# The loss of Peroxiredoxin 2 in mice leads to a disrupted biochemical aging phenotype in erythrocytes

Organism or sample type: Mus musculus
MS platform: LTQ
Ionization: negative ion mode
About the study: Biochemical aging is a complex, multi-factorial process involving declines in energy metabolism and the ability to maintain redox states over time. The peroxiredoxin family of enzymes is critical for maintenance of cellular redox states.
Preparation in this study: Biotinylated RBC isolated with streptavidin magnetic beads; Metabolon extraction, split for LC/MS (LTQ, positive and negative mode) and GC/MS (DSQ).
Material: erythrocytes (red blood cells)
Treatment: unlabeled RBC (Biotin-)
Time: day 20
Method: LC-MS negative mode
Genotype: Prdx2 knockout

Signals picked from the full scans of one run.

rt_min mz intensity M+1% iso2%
2.91 217.0 3.2e3 - -
2.91 238.1 3.0e3 - -
2.91 205.1 2.9e3 - -
2.91 233.2 2.2e3 - -
2.91 294.0 1.7e3 - -
2.91 617.7 1.4e3 - -
2.92 178.2 1.0e4 - -
2.92 639.9 4.2e3 33 -
2.92 642.0 3.8e3 - -
2.92 293.8 2.0e3 - -
2.92 298.2 1.8e3 - -
2.92 414.3 1.8e3 - -
2.92 251.3 1.4e3 - -
2.92 644.0 1.3e3 - -
2.93 413.2 3.4e3 - -
2.93 204.3 1.8e3 - -
2.93 502.5 1.7e3 - -
2.93 384.9 1.3e3 - -
2.94 559.4 6.8e3 21 -
2.94 297.3 5.5e3 - -
2.96 365.5 2.3e3 - -
2.96 366.3 1.3e3 - -
2.96 299.3 1.8e3 - -
2.97 424.3 1.5e3 - -
2.97 596.0 1.4e3 57 -
2.98 189.1 4.2e3 - -
2.99 266.5 2.1e3 - -
2.99 341.0 1.5e3 - -
2.99 240.2 1.5e3 - -
3.00 328.5 2.6e3 - -
3.00 210.1 1.9e3 - -
3.00 340.7 1.4e3 - -
3.01 272.9 1.5e3 - -
3.02 312.6 2.3e3 - -
3.02 417.0 1.4e3 - -
3.02 265.2 1.3e3 - -
3.03 250.4 3.2e3 - -
3.03 268.1 2.6e3 - -
3.03 250.8 4.0e3 - -
3.03 300.5 2.2e3 - -
3.03 258.5 2.1e3 - -
3.03 356.7 2.1e3 - -
3.04 330.3 1.4e3 - -
3.05 228.9 1.1e4 - -
3.05 603.4 4.5e3 25 -
3.05 216.1 1.4e3 - -
3.06 330.9 2.1e3 - -
3.06 374.9 1.5e3 - -
3.07 311.2 5.5e3 - -
3.07 365.2 2.3e3 - -
3.08 462.2 7.4e3 - -
3.08 312.3 2.7e3 - -
3.08 334.6 2.1e3 - -
3.08 350.6 1.8e3 - -
3.09 228.1 8.9e3 - -
3.09 286.6 2.1e3 - -
3.09 313.1 1.6e3 - -
3.09 372.4 1.6e3 - -
3.09 385.1 3.8e3 - -
3.09 287.1 1.7e3 - -
3.09 440.3 1.7e3 - -
3.09 418.2 1.6e3 - -
3.09 498.1 1.4e3 - -
3.09 272.2 1.3e3 - -
3.10 144.3 3.7e3 - -
3.11 439.0 1.6e3 - -
3.12 274.4 2.0e3 - -
3.12 561.9 1.4e3 - -
3.12 329.0 3.8e3 - -
3.12 773.7 3.0e3 30 -
3.12 301.0 2.5e3 - -
3.13 287.9 1.4e4 23 -
3.13 289.8 1.4e4 12 -
3.13 303.3 6.6e3 - -
3.13 325.9 5.0e3 - -
3.13 327.2 3.6e3 - -
3.13 333.5 2.2e3 - -
3.13 341.3 1.5e3 - -
3.14 287.7 1.4e4 23 -
3.14 303.7 9.5e3 - -
3.14 509.0 9.0e3 29 -
3.14 305.7 9.0e3 22 -
3.14 305.0 6.0e3 - -
3.14 327.9 5.7e3 - -
3.14 507.0 5.3e3 40 -
3.14 316.7 5.0e3 - -
3.14 280.1 3.8e3 - -
3.14 511.0 3.6e3 52 -
3.14 302.1 2.9e3 - -
3.14 775.9 2.3e3 62 -
3.14 325.2 2.2e3 - -
3.14 278.1 2.2e3 - -
3.14 444.2 1.3e3 - -
3.15 647.4 4.6e3 20 -
3.15 302.7 3.0e3 - -
3.15 344.0 1.7e3 - -
3.15 341.8 1.5e3 - -
3.15 330.0 1.3e3 - -
3.15 385.2 4.4e3 - -
3.15 182.2 3.3e3 - -
3.15 386.2 1.9e3 - -
3.15 339.8 1.6e3 - -
3.15 431.0 1.3e3 - -
3.16 192.1 2.1e3 - -
3.16 363.3 2.1e3 - -
3.16 409.6 2.0e3 - -
3.16 224.2 1.5e3 - -
3.17 268.2 1.4e3 - -
3.18 330.5 2.3e3 - -
3.18 315.2 2.5e3 - -
3.19 462.2 1.4e4 32 18
3.19 316.4 2.1e3 - -
3.21 206.5 1.9e3 - -
3.21 517.8 1.6e3 - -
3.21 500.5 1.4e3 - -
3.21 312.7 2.3e3 - -
3.22 372.5 1.8e3 - -
3.22 518.9 1.6e3 - -
3.24 385.1 2.5e3 - -
3.24 300.2 1.6e3 - -
3.24 316.7 3.7e3 - -
3.24 266.7 2.1e3 - -
3.24 467.4 1.9e3 - -
3.24 399.0 1.5e3 - -
3.25 366.5 1.4e3 - -
3.26 197.0 6.6e3 - -
3.26 328.6 4.0e3 - -
3.26 330.8 3.7e3 - -
3.26 456.3 1.4e3 - -
3.27 202.2 3.5e3 - -
3.27 274.2 1.7e3 - -
3.27 216.2 1.5e3 - -
3.27 325.0 1.8e3 - -
3.27 260.4 1.5e3 - -
3.28 372.9 3.8e3 - -
3.28 463.3 1.9e3 - -
3.29 240.1 4.6e3 - -
3.29 156.2 1.6e3 - -
3.29 272.3 1.4e3 - -
3.29 324.2 1.4e3 - -
3.30 303.2 2.0e3 - -
3.30 526.2 1.7e3 - -
3.30 500.8 1.5e3 - -
3.30 482.8 1.4e3 - -
3.31 329.7 1.7e3 - -
3.31 491.8 1.4e3 - -
3.32 245.0 6.8e3 - -
3.32 735.4 2.9e3 - -
3.32 361.0 2.0e3 35 -
3.32 327.3 1.5e3 - -
3.32 555.1 1.5e3 - -
3.33 250.2 2.1e3 - -
3.33 358.9 1.7e3 - -
3.34 144.4 6.7e3 - -
3.34 412.1 1.4e3 - -
3.35 208.1 7.1e3 - -
3.35 331.0 5.0e3 - -
3.35 524.4 1.5e3 - -
3.35 417.8 1.4e3 - -
3.35 310.5 1.4e3 - -
3.35 601.8 1.3e3 42 -
3.36 267.1 2.8e3 - -
3.36 345.2 1.4e3 - -
3.37 252.0 1.1e4 - -
3.37 142.3 4.9e3 - -
3.37 296.4 1.4e3 - -
3.37 446.7 1.4e3 - -
3.38 456.6 2.0e3 - -
3.38 264.3 1.9e3 - -
3.39 418.4 1.8e3 - -
3.39 268.4 1.6e3 - -
3.39 532.4 1.4e3 - -
3.40 328.9 2.9e3 - -
3.40 309.1 1.4e3 - -
3.40 313.0 8.3e3 - -
3.40 208.1 5.9e3 - -
3.40 350.6 2.3e3 - -
3.40 779.6 1.7e3 22 -
3.40 518.1 1.7e3 - -
3.40 400.7 1.4e3 - -
3.41 266.6 2.5e3 - -
3.41 247.0 1.9e3 - -
3.41 314.3 1.6e3 - -
3.41 717.9 1.4e3 - -
3.41 541.9 1.3e3 - -
3.42 339.4 1.6e3 - -
3.42 280.5 1.5e3 - -
3.43 432.2 9.9e3 24 -
3.43 238.1 1.7e3 - -
3.43 240.2 3.3e3 - -
3.43 258.3 1.8e3 - -
3.43 512.4 1.3e3 - -
3.44 328.6 3.6e3 - -
3.44 333.5 2.3e3 - -
3.44 325.2 1.6e3 - -
3.44 273.0 1.5e3 - -
3.44 653.9 1.3e3 - -
3.45 315.2 2.4e3 - -
3.45 418.7 1.7e3 - -
3.46 456.2 3.9e3 - -
3.46 353.0 1.7e3 - -
3.46 502.4 1.5e3 - -
3.46 534.1 1.5e3 - -
3.46 154.2 3.2e3 - -
3.46 246.1 2.0e3 - -
3.46 327.0 1.7e3 - -
3.46 464.4 1.3e3 - -
3.47 455.4 1.4e3 - -
3.48 462.5 1.5e3 - -
3.48 556.4 1.4e3 - -
3.49 229.0 8.6e3 - -
3.49 170.2 2.9e3 - -
3.49 156.2 1.9e3 - -
3.49 258.9 1.9e3 - -
3.49 289.0 1.5e3 - -
3.49 344.1 1.4e3 - -
3.49 192.1 1.8e3 - -
3.49 611.0 1.7e3 - -
3.49 303.2 1.6e3 - -
3.49 485.4 1.5e3 - -
3.50 286.6 2.4e3 - -
3.50 478.3 1.7e3 - -
3.50 492.3 1.6e3 48 -
3.51 884.3 2.7e3 41 23
3.51 328.2 2.6e3 - -
3.51 333.4 1.9e3 - -
3.51 416.9 1.8e3 - -
3.51 235.0 1.6e3 - -
3.51 300.2 1.6e3 - -
3.51 302.1 1.4e3 - -
3.52 507.2 1.3e3 - -
3.53 144.3 9.4e3 - -
3.53 272.6 2.7e3 26 -
3.53 518.3 1.4e3 - -
3.53 669.4 1.3e3 68 -
3.53 313.2 4.1e3 24 -
3.53 344.6 1.5e3 - -
3.53 577.3 1.3e3 - -
3.54 624.4 1.7e3 - -
3.55 476.3 2.8e3 - -
3.55 326.6 2.3e3 - -
3.55 442.3 1.5e3 - -
3.56 953.4 4.4e3 42 23
3.56 202.3 4.0e3 - -
3.56 365.3 1.9e3 - -
3.56 338.3 1.3e3 - -
3.56 440.6 2.4e3 - -
3.56 370.7 1.5e3 - -
3.57 375.0 1.8e3 - -
3.57 287.0 1.3e3 - -
3.58 396.6 1.4e3 - -
3.59 492.4 1.4e3 - -
3.59 350.7 2.4e3 - -
3.59 433.0 2.0e3 - -
3.59 476.7 1.3e3 - -
3.60 469.1 7.7e3 26 -
3.60 484.6 1.6e3 - -
3.60 479.6 1.5e3 - -
3.60 491.4 1.5e3 - -
3.61 494.2 1.5e3 - -
3.61 472.5 1.3e3 - -
3.62 303.6 4.3e3 - -
3.62 242.1 4.0e3 - -
3.62 280.4 1.9e3 - -
3.62 518.5 1.6e3 - -
3.62 398.6 1.4e3 - -
3.62 500.6 1.4e3 - -
3.62 513.0 3.4e3 - -
3.62 316.5 3.1e3 - -
3.62 514.3 2.4e3 - -
3.62 581.2 2.2e3 - -
3.62 594.3 1.6e3 62 -
3.63 370.4 1.8e3 - -
3.63 363.0 1.7e3 - -
3.63 374.7 1.5e3 - -
3.63 506.0 1.4e3 - -
3.63 702.9 1.4e3 - -
3.63 628.6 1.3e3 57 -
3.64 221.1 4.0e3 - -
3.64 596.7 2.0e3 - -
3.64 651.6 1.7e3 - -
3.64 492.0 1.3e3 - -
3.65 224.1 3.4e3 - -
3.65 507.0 2.0e3 - -
3.65 450.1 1.8e3 - -
3.65 344.1 1.6e3 - -
3.65 288.9 1.4e3 - -
3.65 264.2 1.9e3 - -
3.65 272.3 1.7e3 - -
3.65 482.5 1.7e3 - -
3.65 440.4 1.6e3 - -
3.65 286.2 1.5e3 - -
3.65 475.8 1.5e3 - -
3.65 410.7 1.4e3 - -
3.65 519.3 1.3e3 - -
3.66 325.2 5.1e3 28 -
3.66 250.2 3.1e3 - -
3.66 333.6 2.6e3 - -
3.66 156.3 2.5e3 - -
3.66 266.4 1.7e3 - -
3.67 189.1 3.4e3 - -
3.67 328.5 3.4e3 - -
3.67 327.2 2.0e3 - -
3.67 483.9 1.7e3 - -
3.67 342.3 1.6e3 - -
3.67 490.6 1.5e3 - -
3.67 372.1 1.5e3 - -
3.68 449.6 1.3e3 - -
3.68 194.4 2.6e3 - -
3.68 368.5 1.7e3 - -
3.68 513.8 1.3e3 - -
3.69 372.8 3.2e3 - -
3.69 460.9 1.8e3 - -
3.70 478.6 1.3e3 - -
3.70 309.2 1.3e3 - -
3.70 414.1 1.3e3 - -
3.70 472.7 1.3e3 - -
3.71 330.6 2.8e3 - -
3.71 363.0 1.8e3 - -
3.71 535.5 1.5e3 - -
3.71 451.7 1.4e3 - -
3.71 366.4 1.4e3 - -
3.71 466.8 1.6e3 - -
3.71 399.1 1.6e3 - -
3.71 618.6 1.4e3 47 -
3.71 340.9 1.4e3 - -
3.71 498.2 1.3e3 - -
3.72 267.0 3.9e3 - -
3.72 286.6 3.5e3 - -
3.72 502.7 1.6e3 - -
3.72 518.0 1.4e3 - -
3.72 436.9 1.3e3 - -
3.73 356.9 2.0e3 - -
3.73 338.9 1.6e3 - -
3.73 425.9 1.4e3 - -
3.74 326.5 2.2e3 - -
3.74 524.3 1.7e3 - -
3.74 345.0 1.4e3 - -
3.75 396.4 2.5e3 - -
3.75 512.9 1.3e3 - -
3.75 274.2 1.3e3 - -
3.75 446.8 3.5e3 - -
3.75 329.0 2.8e3 - -
3.75 702.0 1.5e3 - -
3.75 370.6 1.4e3 - -
3.75 392.8 1.4e3 - -
3.76 400.5 2.1e3 - -
3.76 293.2 1.7e3 - -
3.76 222.1 1.7e3 - -
3.76 450.3 1.5e3 - -
3.76 622.4 1.4e3 - -
3.76 494.7 1.3e3 - -
3.77 412.5 1.8e3 - -
3.77 371.2 1.7e3 - -
3.77 530.5 1.6e3 - -
3.77 697.6 1.4e3 - -
3.77 383.1 1.4e3 - -
3.77 460.6 1.3e3 - -
3.78 546.4 1.6e3 - -
3.78 355.3 1.5e3 - -
3.78 477.6 1.3e3 - -
3.78 418.3 2.2e3 - -
3.78 362.5 2.1e3 - -
3.78 265.1 2.1e3 - -
3.78 353.4 2.0e3 - -
3.78 514.4 1.7e3 - -
3.78 142.2 1.7e3 - -
3.78 472.3 1.6e3 - -
3.78 395.6 1.4e3 - -
3.78 502.3 1.4e3 - -
3.79 301.0 6.6e3 - -
3.79 350.5 2.9e3 - -
3.80 354.3 1.5e3 - -
3.80 388.8 1.5e3 - -
3.80 289.0 1.4e3 - -
3.81 204.1 3.4e3 - -
3.81 351.0 2.8e3 - -
3.81 601.5 2.0e3 - -
3.81 344.2 3.3e3 - -
3.81 300.4 2.3e3 - -
3.81 302.1 2.0e3 - -
3.81 590.0 2.0e3 - -
3.81 398.9 2.0e3 - -
3.81 370.8 2.0e3 - -
3.81 602.3 1.9e3 - -
3.81 434.6 1.9e3 - -
3.81 549.2 1.7e3 - -
3.81 446.1 1.6e3 - -
3.81 404.7 1.5e3 - -
3.81 488.4 1.5e3 - -
3.81 272.3 1.4e3 - -
3.82 429.0 1.5e3 - -
3.82 480.3 1.5e3 - -
3.82 463.8 1.4e3 - -
3.83 266.7 3.2e3 - -
3.83 343.9 2.3e3 - -
3.83 658.8 1.5e3 62 -
3.84 249.2 2.4e3 - -
3.84 376.2 2.0e3 - -
3.84 303.4 1.7e3 - -
